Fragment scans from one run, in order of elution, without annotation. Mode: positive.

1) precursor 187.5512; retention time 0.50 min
mz	rel_int
176.9908	10
176.0308	11
140.0093	18
132.0402	10
130.0559	44
130.0360	10
127.0407	13
97.0168	10
84.9650	15
84.0514	100

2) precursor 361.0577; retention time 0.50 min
mz	rel_int
201.9813	23
199.9953	28
190.9645	26
173.9891	31
155.9785	25
152.0617	27
140.0060	51
136.0669	100
120.0868	32
97.0350	27

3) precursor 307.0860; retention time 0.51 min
mz	rel_int
231.0463	10
185.0403	15
136.0811	9
131.0500	10
130.0569	10
119.0549	8
91.0605	9
85.0458	19
84.0511	100
76.0289	44

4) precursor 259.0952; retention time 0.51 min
mz	rel_int
176.0300	5
158.0172	4
132.1080	18
130.0549	39
125.0079	3
104.1119	4
87.1060	3
86.1038	59
85.0538	4
84.0515	100

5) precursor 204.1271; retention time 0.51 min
mz	rel_int
204.1264	25
188.0763	10
176.0281	14
146.0669	16
142.0711	8
130.0537	23
118.0694	37
117.0749	9
85.0352	100
84.0515	26

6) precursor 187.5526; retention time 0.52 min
mz	rel_int
176.0294	27
158.0186	27
148.9803	14
140.0073	31
130.0550	39
126.0316	15
117.0618	17
106.9966	15
97.0126	16
84.0512	100

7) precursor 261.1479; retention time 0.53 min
mz	rel_int
211.0173	2
158.0137	2
132.1086	12
130.0558	6
87.1051	5
86.1036	100
85.0550	4
85.0347	2
84.9672	2
84.0522	16

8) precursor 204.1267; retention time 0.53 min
mz	rel_int
204.1270	32
158.9918	16
146.0663	21
144.1062	17
143.0783	25
140.0083	21
130.0711	15
118.0711	15
85.0348	100
76.0466	22

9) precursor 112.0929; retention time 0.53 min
mz	rel_int
112.0952	7
110.0802	15
110.0634	4
97.0128	7
96.0699	5
95.0674	100
95.0308	15
83.0682	18
81.0017	6

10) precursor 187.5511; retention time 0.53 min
mz	rel_int
168.0033	18
158.0194	17
143.0788	18
143.0048	11
136.9546	18
120.9886	11
116.0686	12
88.0505	16
84.9673	13
84.0518	100

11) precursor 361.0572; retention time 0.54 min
mz	rel_int
281.9745	15
176.0276	24
173.9925	20
158.9434	14
158.0156	36
152.0388	15
137.0521	21
136.0670	100
110.0403	21
84.0536	20

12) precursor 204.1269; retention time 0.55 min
mz	rel_int
188.0768	15
146.0642	20
144.0855	14
143.0778	31
142.0734	13
130.0617	13
118.0704	45
85.0353	100
84.0519	35
76.0477	21

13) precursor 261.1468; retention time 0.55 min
mz	rel_int
191.9547	5
133.1091	4
132.1065	17
131.0586	5
130.0562	6
120.0864	3
87.1075	5
86.1036	100
86.0785	3
84.0509	27

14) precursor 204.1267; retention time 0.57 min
mz	rel_int
188.0729	16
146.0665	20
144.0863	29
142.0692	14
140.0054	11
118.0699	55
115.0592	13
91.0604	10
85.0349	100
84.0875	9

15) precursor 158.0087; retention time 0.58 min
mz	rel_int
154.9449	20
142.9901	100
133.9830	29
125.0075	56
111.0153	19
106.9998	16
104.0019	16
97.9741	24
97.0130	79
79.0062	54

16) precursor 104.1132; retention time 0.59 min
mz	rel_int
104.1140	100
99.0109	11
84.9660	12
77.0458	6

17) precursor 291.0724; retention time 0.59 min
mz	rel_int
252.9635	16
208.9493	15
199.9956	18
160.0279	15
159.0337	100
158.0179	28
126.0269	14
120.0881	67
120.0520	26
84.0522	31

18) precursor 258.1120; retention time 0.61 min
mz	rel_int
252.9692	20
234.9603	32
181.9785	21
140.0143	16
130.0562	45
125.0070	50
101.0017	19
98.9907	36
86.1035	100
84.0517	92

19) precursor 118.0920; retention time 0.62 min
mz	rel_int
118.0922	100
110.9801	8
106.0002	12
104.0032	48
103.0611	63
96.9989	15
95.0545	40
91.0614	46
85.9932	10
76.9863	7

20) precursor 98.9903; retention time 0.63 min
mz	rel_int
98.9906	100
96.9971	9
82.0689	5
80.9799	28
78.9937	11

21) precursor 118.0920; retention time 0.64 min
mz	rel_int
118.0921	72
105.0498	23
104.0022	56
103.0603	100
97.0021	7
95.0551	22
94.9955	8
91.0600	11
85.9939	6
84.9649	11

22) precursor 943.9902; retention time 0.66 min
mz	rel_int
943.9894	100
859.6396	8
745.7615	9
719.8907	7
550.0266	8
491.0760	8
419.8954	9
291.0723	10
159.0312	12
116.0765	12

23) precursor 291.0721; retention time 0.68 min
mz	rel_int
291.0740	15
253.0042	9
209.0557	10
205.9456	10
201.0503	9
182.9721	8
170.9666	9
159.0320	100
120.0851	19
98.9945	9

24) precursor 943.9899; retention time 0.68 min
mz	rel_int
943.9934	100
667.9904	4
630.8221	4
541.3659	4
513.8068	4
509.3061	4
308.9851	4
290.0629	5
174.0418	4
159.0315	19

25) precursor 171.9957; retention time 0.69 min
mz	rel_int
152.9542	12
138.9956	6
136.9379	6
134.9461	7
120.9888	8
102.9768	19
90.9121	11
88.9585	6
84.9669	100
84.0511	15

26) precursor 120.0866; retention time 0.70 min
mz	rel_int
120.0862	98
118.0702	5
106.0529	6
105.0513	35
103.0602	100
99.0092	4
97.0016	5
95.0541	17
93.0738	17
91.0603	19

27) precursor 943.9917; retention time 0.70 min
mz	rel_int
943.9971	100
705.1705	7
680.3403	8
655.9689	7
617.8193	7
424.8501	7
159.0303	31
152.0589	7
137.0536	9
104.1151	7

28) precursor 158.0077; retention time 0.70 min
mz	rel_int
152.9538	9
143.9879	14
142.9894	100
135.9801	8
133.9859	35
125.0090	15
124.9797	18
104.0032	8
97.0137	39
79.0050	15

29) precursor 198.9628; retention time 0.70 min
mz	rel_int
194.9962	36
176.9855	25
174.9769	100
158.9937	17
156.9626	31
154.9427	17
136.9353	27
131.9772	18
116.9793	18
84.9683	36

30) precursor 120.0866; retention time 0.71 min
mz	rel_int
120.0870	78
105.0498	7
105.0017	8
104.0642	6
103.0607	100
97.0029	9
95.0540	9
93.0758	7
91.0618	22
78.9898	5

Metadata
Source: Mus musculus
Acquired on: impact
Material: ear tissue, lesion-adjacent edge or matched edge
Time: 8 weeks post-infection
Extract: aqueous (50% methanol)
Treatment: Leishmania major infection
Project: Leishmania major ear infection Apr 2017
MassIVE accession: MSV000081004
